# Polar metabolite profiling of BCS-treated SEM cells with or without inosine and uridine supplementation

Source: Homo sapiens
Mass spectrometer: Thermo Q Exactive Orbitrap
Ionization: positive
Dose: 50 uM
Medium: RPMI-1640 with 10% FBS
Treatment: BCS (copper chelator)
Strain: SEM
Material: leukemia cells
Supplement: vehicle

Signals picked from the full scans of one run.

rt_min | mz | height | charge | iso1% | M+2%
4.32 | 89.997 | 1.2e6 | - | - | -
4.34 | 173.092 | 1.9e6 | - | - | -
4.34 | 120.065 | 1.4e6 | - | - | -
4.36 | 148.060 | 2.7e6 | - | - | -
4.42 | 92.110 | 2.0e6 | - | - | -
4.44 | 414.005 | 2.9e8 | 1 | 17 | 8
4.44 | 378.968 | 3.8e6 | 1 | 16 | -
4.44 | 89.997 | 1.2e6 | - | - | -
4.48 | 202.071 | 1.3e6 | 1 | 12 | -
4.49 | 414.034 | 1.4e6 | - | - | -
4.53 | 413.994 | 4.1e6 | - | - | -
4.57 | 139.119 | 1.1e7 | - | - | -
4.57 | 192.087 | 3.0e6 | - | - | -
4.59 | 187.180 | 3.1e6 | 1 | 11 | -
4.63 | 413.983 | 2.5e6 | - | - | -
4.71 | 130.159 | 7.9e6 | - | - | -
4.72 | 812.976 | 2.0e6 | - | - | -
4.72 | 89.997 | 1.2e6 | - | - | -
4.80 | 415.097 | 9.6e5 | 1 | 21 | -
4.84 | 118.086 | 3.0e7 | 1 | 6 | -
4.84 | 132.102 | 2.4e7 | 1 | 8 | -
4.84 | 139.119 | 1.5e7 | - | - | -
4.84 | 86.096 | 8.1e6 | 1 | 6 | -
4.84 | 130.159 | 7.7e6 | - | - | -
4.84 | 150.058 | 5.1e6 | - | - | -
4.84 | 92.110 | 3.4e6 | - | - | -
4.84 | 245.065 | 1.5e6 | 1 | 13 | -
4.84 | 129.105 | 1.2e6 | - | - | -
4.84 | 219.097 | 8.9e5 | 1 | 10 | 16
4.86 | 156.072 | 1.3e7 | - | - | -
4.86 | 138.048 | 4.4e6 | - | - | -
4.86 | 263.076 | 2.8e6 | 1 | 13 | -
4.92 | 127.061 | 1.2e6 | - | - | -
4.95 | 138.048 | 9.3e6 | - | - | -
4.95 | 133.032 | 5.0e6 | 1 | 6 | -
4.95 | 129.105 | 8.8e5 | - | - | -
4.99 | 156.072 | 2.5e7 | - | - | -
4.99 | 150.058 | 1.3e7 | 1 | 6 | 5
4.99 | 109.063 | 1.4e6 | - | - | -
4.99 | 158.068 | 1.2e6 | - | - | -
4.99 | 155.069 | 1.1e6 | - | - | -
4.99 | 104.053 | 1.1e6 | - | - | -
5.03 | 124.087 | 1.1e6 | 1 | 8 | -
5.03 | 199.108 | 1.1e6 | - | - | -
5.05 | 188.071 | 4.1e6 | 1 | 12 | -
5.05 | 216.134 | 1.2e6 | - | - | -
5.07 | 205.097 | 3.1e6 | 1 | 13 | -
5.09 | 203.103 | 2.7e6 | 1 | 8 | -
5.20 | 185.092 | 4.1e6 | - | - | -
5.22 | 102.055 | 1.8e7 | - | - | -
5.30 | 130.159 | 1.0e7 | 1 | 10 | -
5.34 | 516.038 | 1.5e6 | 1 | 23 | 10
5.40 | 120.065 | 2.6e7 | 1 | 5 | -
5.40 | 84.044 | 1.1e6 | - | - | -
5.45 | 102.055 | 3.1e7 | - | - | -
5.47 | 143.081 | 1.2e6 | 1 | 8 | -
5.55 | 102.055 | 3.3e7 | 1 | 4 | -
5.63 | 192.050 | 6.5e6 | 1 | 6 | -
5.63 | 160.133 | 3.5e6 | - | - | -
5.67 | 77.091 | 1.4e6 | - | - | -
5.72 | 222.097 | 9.0e6 | 1 | 9 | 1
5.74 | 178.123 | 2.4e6 | - | - | -
5.74 | 77.091 | 1.7e6 | - | - | -
5.76 | 124.100 | 5.6e6 | - | - | -
5.76 | 72.081 | 9.2e5 | - | - | -
5.84 | 420.955 | 9.3e5 | - | - | -
5.88 | 102.128 | 1.8e6 | 1 | 8 | -
5.90 | 122.084 | 1.6e7 | - | - | -
5.92 | 116.071 | 1.6e8 | 1 | 5 | -
5.92 | 70.065 | 4.4e6 | 1 | 6 | -
5.94 | 75.076 | 9.3e5 | - | - | -
5.95 | 122.084 | 1.6e7 | - | - | -
5.97 | 814.932 | 5.7e6 | 1 | 36 | 25
5.97 | 158.154 | 2.0e6 | 1 | 9 | -
5.97 | 116.075 | 1.1e6 | 1 | 15 | 68
5.99 | 418.961 | 1.1e7 | 1 | 16 | -
6.01 | 434.935 | 1.9e6 | 1 | 17 | 17
6.03 | 124.100 | 1.8e6 | - | - | -
6.09 | 139.050 | 1.8e6 | - | - | -
6.11 | 176.128 | 8.8e5 | - | - | -
6.13 | 88.112 | 1.1e6 | - | - | -
6.15 | 206.102 | 2.5e6 | 1 | 10 | -
6.15 | 257.076 | 2.0e6 | 1 | 12 | -
6.17 | 275.087 | 2.7e6 | 1 | 12 | -
6.17 | 130.123 | 1.7e6 | - | - | -
6.17 | 130.050 | 1.4e6 | - | - | -
6.20 | 390.119 | 1.5e6 | 1 | 17 | -
6.22 | 120.065 | 1.6e7 | 1 | 4 | 1
6.22 | 139.050 | 2.4e6 | 1 | 7 | -
6.22 | 116.075 | 9.8e5 | - | - | -
6.24 | 442.099 | 1.7e6 | 1 | 16 | -
6.24 | 217.082 | 1.0e6 | - | - | -
6.24 | 321.129 | 9.8e5 | - | - | -
6.26 | 261.060 | 1.8e6 | 1 | 13 | 16
6.26 | 322.076 | 1.3e6 | 1 | 13 | -
6.26 | 170.092 | 9.7e5 | - | - | -
6.28 | 115.039 | 4.9e6 | 1 | 6 | -
6.28 | 197.044 | 1.3e6 | 1 | 11 | -
6.28 | 384.152 | 9.4e5 | - | - | -
6.28 | 289.072 | 9.1e5 | - | - | -
6.30 | 263.076 | 9.4e7 | 1 | 12 | 2
6.30 | 245.065 | 3.1e7 | 1 | 10 | 1
6.30 | 182.081 | 1.5e7 | 1 | 9 | -
6.30 | 378.139 | 1.1e7 | 1 | 17 | 3
6.30 | 165.055 | 3.8e6 | 1 | 11 | -
6.30 | 382.134 | 3.8e6 | 1 | 16 | 3
6.30 | 128.071 | 1.7e6 | - | - | -
6.30 | 227.055 | 1.3e6 | 1 | 14 | -
6.30 | 173.056 | 1.2e6 | - | - | -
6.30 | 123.044 | 1.2e6 | - | - | -
6.32 | 192.108 | 1.8e7 | - | - | -
6.32 | 136.076 | 4.1e6 | 1 | 9 | -
6.32 | 174.085 | 4.0e6 | - | - | -
6.32 | 146.117 | 4.0e6 | - | - | -
6.32 | 145.100 | 3.9e6 | - | - | -
6.32 | 454.177 | 2.4e6 | 1 | 12 | -
6.32 | 130.068 | 1.5e6 | - | - | -
6.32 | 191.105 | 1.2e6 | - | - | -
6.34 | 285.058 | 3.7e6 | 1 | 11 | -
6.34 | 444.149 | 2.1e6 | 1 | 21 | -
6.34 | 188.101 | 1.2e6 | - | - | -
6.34 | 279.071 | 1.2e6 | 1 | 15 | -
6.36 | 208.045 | 4.3e6 | 1 | 6 | -
6.38 | 225.072 | 6.4e6 | 1 | 7 | -
6.38 | 190.035 | 5.8e6 | 1 | 8 | -
6.40 | 189.087 | 1.1e6 | - | - | -
6.42 | 162.112 | 1.5e7 | 1 | 8 | -
6.42 | 144.029 | 1.7e6 | - | - | -
6.42 | 327.103 | 1.5e6 | - | - | -
6.42 | 194.102 | 1.1e6 | - | - | -
6.42 | 247.092 | 8.8e5 | - | - | -
6.44 | 185.092 | 1.4e6 | - | - | -
6.44 | 221.113 | 1.0e6 | - | - | -
6.44 | 461.358 | 1.0e6 | - | - | -
6.44 | 262.092 | 9.7e5 | - | - | -
6.45 | 230.027 | 4.0e6 | 1 | 7 | -
6.45 | 289.055 | 1.0e6 | 1 | 17 | -
6.47 | 307.065 | 3.2e6 | 1 | 12 | -
6.47 | 249.108 | 1.1e6 | - | - | -
6.47 | 173.092 | 8.7e5 | - | - | -
6.55 | 120.065 | 1.0e7 | - | - | -
6.55 | 175.108 | 2.0e6 | 1 | 6 | -
6.61 | 166.053 | 2.4e6 | - | - | -
6.61 | 279.118 | 9.1e5 | 1 | 12 | -
6.65 | 232.081 | 1.0e6 | 1 | 10 | -
6.69 | 172.067 | 1.8e6 | - | - | -
6.73 | 204.087 | 1.9e6 | 1 | 8 | -
6.82 | 247.057 | 8.3e6 | 1 | 8 | -
6.82 | 269.039 | 2.0e6 | 1 | 7 | -
6.84 | 252.107 | 1.2e6 | 1 | 11 | -
6.84 | 438.100 | 1.1e6 | 1 | 15 | -
6.84 | 185.056 | 9.2e5 | - | - | -
6.86 | 203.066 | 2.5e6 | 1 | 9 | -
6.88 | 319.005 | 2.3e6 | 1 | 12 | 9
6.90 | 323.012 | 4.6e6 | 1 | 7 | 10
6.90 | 294.081 | 9.9e5 | 1 | 12 | -
6.90 | 171.113 | 9.7e5 | 1 | 10 | -
6.92 | 192.047 | 9.4e5 | - | - | -
6.98 | 192.050 | 6.1e7 | 1 | 7 | 1
6.98 | 122.081 | 4.9e7 | 1 | 5 | -
6.98 | 250.092 | 2.4e6 | 1 | 13 | -
7.00 | 104.071 | 3.7e6 | - | - | -
7.03 | 293.097 | 1.6e6 | 1 | 14 | -
7.05 | 247.140 | 1.2e6 | - | - | -
7.09 | 122.083 | 1.8e6 | - | - | -
7.13 | 74.096 | 2.0e6 | 1 | 6 | -
7.19 | 180.087 | 9.2e5 | - | - | -
7.21 | 257.076 | 1.3e6 | 1 | 13 | -
7.23 | 214.032 | 1.2e6 | - | - | -
7.27 | 144.982 | 1.3e6 | - | - | -
7.28 | 165.087 | 1.5e6 | - | - | -
7.34 | 219.097 | 2.0e6 | 1 | 9 | -
7.42 | 441.162 | 2.0e7 | 1 | 21 | 3
7.42 | 280.092 | 8.8e5 | - | - | -
7.44 | 130.159 | 2.8e6 | 1 | 10 | -
7.44 | 124.087 | 1.5e6 | - | - | -
7.46 | 118.086 | 7.1e6 | - | - | -
7.46 | 332.095 | 1.5e6 | - | - | -
7.46 | 122.096 | 1.4e6 | - | - | -
7.50 | 258.110 | 1.8e8 | 1 | 9 | 1
7.50 | 90.055 | 2.8e6 | - | - | -
7.50 | 666.131 | 2.4e6 | 1 | 28 | 8
7.50 | 412.116 | 2.1e6 | 1 | 12 | -
7.50 | 184.073 | 9.4e5 | - | - | -
7.52 | 310.113 | 1.7e6 | - | - | -
7.52 | 132.061 | 1.3e6 | - | - | -
7.52 | 125.000 | 1.1e6 | - | - | -
7.52 | 132.026 | 9.4e5 | - | - | -
7.52 | 132.105 | 9.0e5 | - | - | -
7.53 | 258.124 | 1.3e6 | - | - | -
7.55 | 132.066 | 2.1e8 | 1 | 6 | 1
7.55 | 362.083 | 1.1e6 | - | - | -
7.57 | 132.076 | 4.8e7 | 1 | 5 | 3
7.57 | 174.040 | 1.5e7 | - | - | -
7.57 | 170.058 | 1.1e7 | - | - | -
7.57 | 86.060 | 6.0e6 | 1 | 5 | -
7.57 | 114.055 | 1.6e6 | - | - | -
7.57 | 285.046 | 1.3e6 | - | - | -
7.57 | 147.029 | 1.2e6 | - | - | -
7.59 | 212.095 | 2.2e7 | 1 | 8 | 5
